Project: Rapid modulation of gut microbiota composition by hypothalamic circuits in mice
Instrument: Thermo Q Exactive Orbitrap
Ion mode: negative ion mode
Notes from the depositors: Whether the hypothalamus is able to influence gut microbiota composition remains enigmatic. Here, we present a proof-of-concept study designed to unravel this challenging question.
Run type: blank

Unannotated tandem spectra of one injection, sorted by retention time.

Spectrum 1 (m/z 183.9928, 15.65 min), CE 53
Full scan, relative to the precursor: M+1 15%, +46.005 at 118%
68.9959: 100
69.9993: 41
91.9890: 8
91.9939: 7
113.9904: 20

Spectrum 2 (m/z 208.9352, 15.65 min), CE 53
68.9960: 100
84.0297: 29
87.0555: 35
91.9052: 27
91.9905: 69
154.9481: 35
158.1746: 29

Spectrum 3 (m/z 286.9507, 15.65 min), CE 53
68.9958: 100
112.9872: 11
171.9751: 10
214.9149: 25

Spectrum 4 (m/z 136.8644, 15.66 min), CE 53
55.0134: 12
91.9930: 12
93.0355: 21
136.8644: 100

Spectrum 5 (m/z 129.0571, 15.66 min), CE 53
57.2880: 10
58.1460: 11
61.9883: 11
84.9439: 100

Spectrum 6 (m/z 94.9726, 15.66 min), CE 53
62.6196: 95
62.6762: 100
66.7392: 91

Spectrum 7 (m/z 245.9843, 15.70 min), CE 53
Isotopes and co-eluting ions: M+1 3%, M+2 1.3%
61.9883: 100

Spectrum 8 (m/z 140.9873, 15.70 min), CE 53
51.7170: 77
58.3488: 78
64.5648: 78
64.9378: 93
108.2087: 100

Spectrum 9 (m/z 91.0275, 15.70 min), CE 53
58.6591: 84
83.1235: 100

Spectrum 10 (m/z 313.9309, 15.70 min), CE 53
61.9883: 100
196.1019: 5
208.1427: 5
289.8907: 4
290.9964: 6
299.2322: 4

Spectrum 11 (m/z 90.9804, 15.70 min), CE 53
56.2279: 97
58.5032: 89
72.9934: 100

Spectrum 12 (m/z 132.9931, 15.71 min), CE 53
68.9922: 14
68.9958: 100
89.9066: 12
108.1436: 11
112.9873: 16
122.8672: 14

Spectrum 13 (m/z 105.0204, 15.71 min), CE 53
53.0624: 9
59.0138: 100
66.1279: 9
75.8241: 9
83.6930: 10
91.9912: 20

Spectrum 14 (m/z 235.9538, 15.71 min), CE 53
50.4911: 6
61.9883: 100
64.4989: 6
96.0098: 6
124.5139: 7
164.5588: 7
167.5545: 7
187.8961: 7

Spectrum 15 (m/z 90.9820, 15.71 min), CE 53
59.0781: 80
62.9597: 87
82.8830: 100
83.6599: 98

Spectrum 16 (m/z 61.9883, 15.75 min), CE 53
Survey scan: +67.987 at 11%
61.9883: 100

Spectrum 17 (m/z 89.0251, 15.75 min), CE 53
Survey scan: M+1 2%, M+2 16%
50.6578: 4
51.7696: 4
59.0141: 4
68.6608: 4
71.0140: 5
89.0251: 100

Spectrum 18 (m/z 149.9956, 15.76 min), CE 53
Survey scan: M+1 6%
60.2662: 52
73.1218: 58
73.4212: 51
77.4978: 64
91.9916: 100
116.8855: 71
145.9606: 55

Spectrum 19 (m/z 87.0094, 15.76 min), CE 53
51.2862: 37
56.6982: 44
75.3614: 36
87.0093: 100

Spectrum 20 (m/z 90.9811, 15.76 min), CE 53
59.9854: 92
81.8859: 100

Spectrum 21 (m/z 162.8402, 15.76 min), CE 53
61.9884: 71
89.9755: 23
91.9918: 40
118.9933: 37
162.8410: 100

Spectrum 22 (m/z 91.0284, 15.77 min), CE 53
68.9963: 83
76.0303: 98
82.3786: 100
86.7540: 91

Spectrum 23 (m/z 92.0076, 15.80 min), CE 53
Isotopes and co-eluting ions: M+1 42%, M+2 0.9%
52.6852: 100
53.1421: 89

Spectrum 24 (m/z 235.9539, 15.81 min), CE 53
61.9883: 100

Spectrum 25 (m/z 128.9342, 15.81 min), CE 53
57.1025: 7
59.0042: 9
84.9437: 100
91.9922: 19
113.3458: 9
126.6660: 9

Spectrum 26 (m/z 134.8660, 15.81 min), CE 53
53.2427: 4
61.4483: 4
63.1959: 4
63.5077: 4
69.3280: 4
69.8704: 6
96.5266: 5
117.4215: 5
126.5177: 4
134.8669: 100

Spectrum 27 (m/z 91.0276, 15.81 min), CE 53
51.0391: 56
63.0804: 60
76.1358: 100

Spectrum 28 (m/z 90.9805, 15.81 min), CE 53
64.0627: 100
78.6806: 95

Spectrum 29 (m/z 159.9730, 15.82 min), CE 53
60.9524: 6
61.9884: 100
88.0122: 5
140.9588: 6
141.8696: 5

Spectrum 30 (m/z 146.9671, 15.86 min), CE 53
61.9884: 100

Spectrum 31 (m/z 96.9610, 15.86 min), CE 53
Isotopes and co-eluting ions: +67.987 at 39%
59.9822: 3
78.9596: 26
79.9577: 43
88.0885: 3
96.9611: 100

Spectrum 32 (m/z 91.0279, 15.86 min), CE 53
78.6653: 88
85.0314: 100

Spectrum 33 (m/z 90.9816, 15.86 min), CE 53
51.7949: 65
52.0134: 77
70.5132: 73
77.0358: 78
86.5127: 100

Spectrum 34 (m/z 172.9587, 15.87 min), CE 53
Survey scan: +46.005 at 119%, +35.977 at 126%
69.9811: 5
76.9706: 21
91.9932: 7
154.9487: 100
172.9597: 9

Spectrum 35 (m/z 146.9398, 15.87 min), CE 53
61.9884: 100

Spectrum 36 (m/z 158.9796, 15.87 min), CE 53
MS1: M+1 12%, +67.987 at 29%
54.0847: 30
61.9883: 31
68.0818: 34
68.9958: 84
77.9770: 29
91.9928: 45
102.9901: 100
130.9852: 85

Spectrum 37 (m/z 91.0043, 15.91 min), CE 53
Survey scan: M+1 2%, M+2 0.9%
58.4042: 93
58.8540: 89
59.9013: 100
73.2482: 91

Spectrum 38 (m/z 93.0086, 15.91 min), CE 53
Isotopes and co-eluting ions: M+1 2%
56.4583: 34
57.5032: 34
65.0146: 60
72.7020: 48
75.1440: 36
93.0103: 100

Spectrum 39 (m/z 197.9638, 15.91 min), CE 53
61.9884: 100
68.9958: 22
103.9778: 4
112.9866: 5

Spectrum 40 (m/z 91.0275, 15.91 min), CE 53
53.3552: 89
57.2045: 99
58.6625: 100

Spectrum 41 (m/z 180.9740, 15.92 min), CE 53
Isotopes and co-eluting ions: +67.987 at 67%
52.6220: 35
54.4753: 37
68.9962: 55
72.3224: 43
83.0260: 66
86.2350: 52
92.9209: 100
93.2232: 39
117.7844: 43
141.3312: 44

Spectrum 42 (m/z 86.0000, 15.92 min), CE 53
66.4782: 20
73.5652: 21
86.0002: 100

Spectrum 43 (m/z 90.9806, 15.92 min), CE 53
53.7086: 83
60.8165: 97
66.7291: 100

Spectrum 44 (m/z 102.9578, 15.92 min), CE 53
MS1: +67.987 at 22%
59.9491: 42
61.0419: 35
61.9884: 92
91.9923: 100
100.8874: 44

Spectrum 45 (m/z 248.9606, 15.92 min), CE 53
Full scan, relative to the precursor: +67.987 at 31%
64.0296: 54
92.9206: 100
207.0958: 61
236.7810: 58

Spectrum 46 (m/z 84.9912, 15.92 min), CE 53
57.1270: 19
66.3785: 30
71.1692: 21
84.9912: 100

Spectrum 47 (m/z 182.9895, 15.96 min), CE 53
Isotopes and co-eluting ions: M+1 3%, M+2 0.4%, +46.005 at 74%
68.9959: 100
112.9871: 27

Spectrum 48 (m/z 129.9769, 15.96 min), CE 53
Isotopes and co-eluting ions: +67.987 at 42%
61.9883: 100

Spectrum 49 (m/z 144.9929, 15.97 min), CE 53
58.3641: 28
78.9660: 44
80.9963: 100
87.6631: 32
102.5616: 31
107.1047: 37

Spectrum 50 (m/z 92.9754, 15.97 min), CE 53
50.1592: 77
51.4421: 69
56.2619: 100
59.5920: 82
67.3810: 78
81.2847: 85
86.7901: 81

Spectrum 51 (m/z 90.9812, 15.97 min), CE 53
51.2554: 87
69.1487: 84
81.5608: 100
82.5955: 86

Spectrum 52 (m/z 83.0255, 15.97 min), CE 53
51.7034: 9
56.1438: 10
59.3192: 9
71.4343: 11
71.4995: 11
74.4182: 11
83.0255: 100

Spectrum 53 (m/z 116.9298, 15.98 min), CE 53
83.9222: 18
91.9925: 36
99.9270: 100
116.9300: 48

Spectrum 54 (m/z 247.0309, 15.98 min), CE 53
59.9233: 21
61.9884: 100
64.9526: 43
77.0112: 65
91.9901: 43
208.7935: 31
237.9193: 26

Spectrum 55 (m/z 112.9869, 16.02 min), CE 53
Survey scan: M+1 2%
68.9958: 100
112.9871: 4

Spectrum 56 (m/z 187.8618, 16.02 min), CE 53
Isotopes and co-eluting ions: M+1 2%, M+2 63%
61.9883: 100
141.8695: 50
159.8798: 29
187.8620: 5

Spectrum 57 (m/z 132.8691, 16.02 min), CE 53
68.9959: 39
80.9537: 5
91.9908: 5
112.9867: 6
132.8692: 100

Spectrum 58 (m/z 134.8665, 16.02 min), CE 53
55.8072: 4
66.9015: 4
79.2117: 4
89.0249: 6
134.8668: 100

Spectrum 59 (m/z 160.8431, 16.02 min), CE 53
53.6171: 13
59.2973: 13
69.7388: 16
91.9933: 18
99.2140: 15
106.0214: 15
114.4873: 16
160.8436: 100

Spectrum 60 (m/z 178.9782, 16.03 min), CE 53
68.0348: 9
84.9912: 100
84.9958: 13
91.9923: 10

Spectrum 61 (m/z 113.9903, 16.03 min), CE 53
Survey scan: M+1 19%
68.9962: 73
69.9996: 100
91.9923: 21
111.8607: 22

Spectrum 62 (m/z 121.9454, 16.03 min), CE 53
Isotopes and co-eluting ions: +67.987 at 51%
57.3377: 11
61.9883: 100
81.5356: 15
94.0308: 19

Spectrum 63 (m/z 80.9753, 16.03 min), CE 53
62.5594: 73
64.0973: 100
70.1678: 76
74.7951: 99
76.0765: 80

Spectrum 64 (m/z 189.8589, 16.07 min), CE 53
61.9883: 100
77.0802: 4
80.0365: 4
101.9531: 5
143.8666: 51
161.8769: 38
180.8217: 5

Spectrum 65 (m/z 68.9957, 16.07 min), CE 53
61.5274: 83
67.4286: 100

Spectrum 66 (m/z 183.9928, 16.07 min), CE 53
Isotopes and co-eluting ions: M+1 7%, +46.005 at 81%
53.9961: 4
55.0866: 4
68.9959: 100
69.9992: 40
90.1208: 5
106.8634: 5
112.9871: 12
113.9903: 17
130.9987: 6
154.9538: 5

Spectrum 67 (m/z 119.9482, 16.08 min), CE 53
50.2761: 4
56.2289: 5
59.8150: 5
60.5361: 4
61.9884: 100
64.3386: 5
91.9895: 8
93.0304: 5
94.7007: 5

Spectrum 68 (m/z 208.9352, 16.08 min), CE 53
68.9681: 24
68.9959: 100
91.9885: 42
91.9931: 37
129.8969: 25
134.9623: 28
141.1502: 30
152.9730: 30
154.9482: 29
161.0298: 25

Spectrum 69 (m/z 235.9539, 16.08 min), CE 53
54.0843: 5
61.9883: 100
91.9902: 7
123.1016: 5
134.8724: 6

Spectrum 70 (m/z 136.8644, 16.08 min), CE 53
70.9841: 10
93.0355: 16
115.1003: 13
117.8543: 16
136.8643: 100

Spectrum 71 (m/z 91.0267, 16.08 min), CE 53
50.7269: 83
54.3106: 91
55.2845: 84
79.9661: 95
88.8711: 100

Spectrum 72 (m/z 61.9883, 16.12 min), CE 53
61.9883: 100

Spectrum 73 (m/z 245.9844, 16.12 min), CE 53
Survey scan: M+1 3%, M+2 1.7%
61.9883: 100

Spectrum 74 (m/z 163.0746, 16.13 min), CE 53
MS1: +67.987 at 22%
61.9883: 44
71.0456: 14
72.0345: 36
75.0135: 17
86.0461: 26
87.0540: 17
91.9930: 13
100.0577: 100
118.0817: 13
118.9939: 30
145.0513: 33
163.0750: 90

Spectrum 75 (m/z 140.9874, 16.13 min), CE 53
70.7998: 100
136.4983: 95

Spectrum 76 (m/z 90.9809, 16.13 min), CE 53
64.5913: 87
66.2640: 79
67.9728: 100
68.4487: 86
70.4335: 83

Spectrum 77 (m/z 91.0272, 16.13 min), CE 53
54.3268: 100
64.0568: 98

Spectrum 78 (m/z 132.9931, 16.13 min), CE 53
68.0717: 17
68.9958: 100
85.8723: 13
88.8770: 15
91.9889: 30
112.9875: 22
122.9200: 16

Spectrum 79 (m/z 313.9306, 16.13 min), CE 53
61.9883: 100
91.9923: 6
170.8033: 6
221.2206: 6

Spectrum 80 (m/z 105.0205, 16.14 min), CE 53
50.9231: 8
59.0138: 100
61.9346: 9
91.9887: 13
91.9938: 14

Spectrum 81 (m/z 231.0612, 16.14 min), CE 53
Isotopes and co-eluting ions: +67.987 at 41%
68.0253: 22
68.9958: 82
86.0466: 25
87.0540: 61
91.9882: 34
91.9935: 40
100.0574: 100
119.1036: 25
163.0747: 83
224.7649: 25

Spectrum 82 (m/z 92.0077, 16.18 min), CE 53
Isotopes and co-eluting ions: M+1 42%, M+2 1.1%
54.3827: 80
59.8043: 80
60.5433: 84
62.0432: 90
62.7313: 78
67.9553: 100
75.1738: 82

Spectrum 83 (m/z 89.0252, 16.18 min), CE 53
64.9641: 4
83.8865: 5
84.9995: 4
89.0251: 100

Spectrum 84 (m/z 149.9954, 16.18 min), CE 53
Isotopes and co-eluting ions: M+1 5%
106.0063: 65
118.9875: 46
142.8460: 48
149.9960: 100

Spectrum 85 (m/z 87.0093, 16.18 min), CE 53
54.1821: 33
54.7241: 36
65.2201: 42
69.0565: 35
87.0097: 100

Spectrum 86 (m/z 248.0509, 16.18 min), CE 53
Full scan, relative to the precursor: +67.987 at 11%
61.9883: 100
86.0465: 7
87.0541: 8
91.9896: 12
100.0580: 30
145.0513: 11
163.0752: 29
193.9512: 11
225.9756: 9

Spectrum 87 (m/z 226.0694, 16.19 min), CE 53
61.9883: 100

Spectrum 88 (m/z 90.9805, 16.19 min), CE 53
67.2785: 100
76.1962: 98

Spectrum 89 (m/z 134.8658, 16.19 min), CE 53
54.0218: 10
57.0353: 9
89.0254: 16
91.9914: 15
134.8668: 100

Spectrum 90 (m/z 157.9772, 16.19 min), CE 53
51.9848: 5
52.9919: 5
61.9884: 100
79.0968: 4
91.9915: 7

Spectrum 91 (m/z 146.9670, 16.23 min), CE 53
61.9884: 100
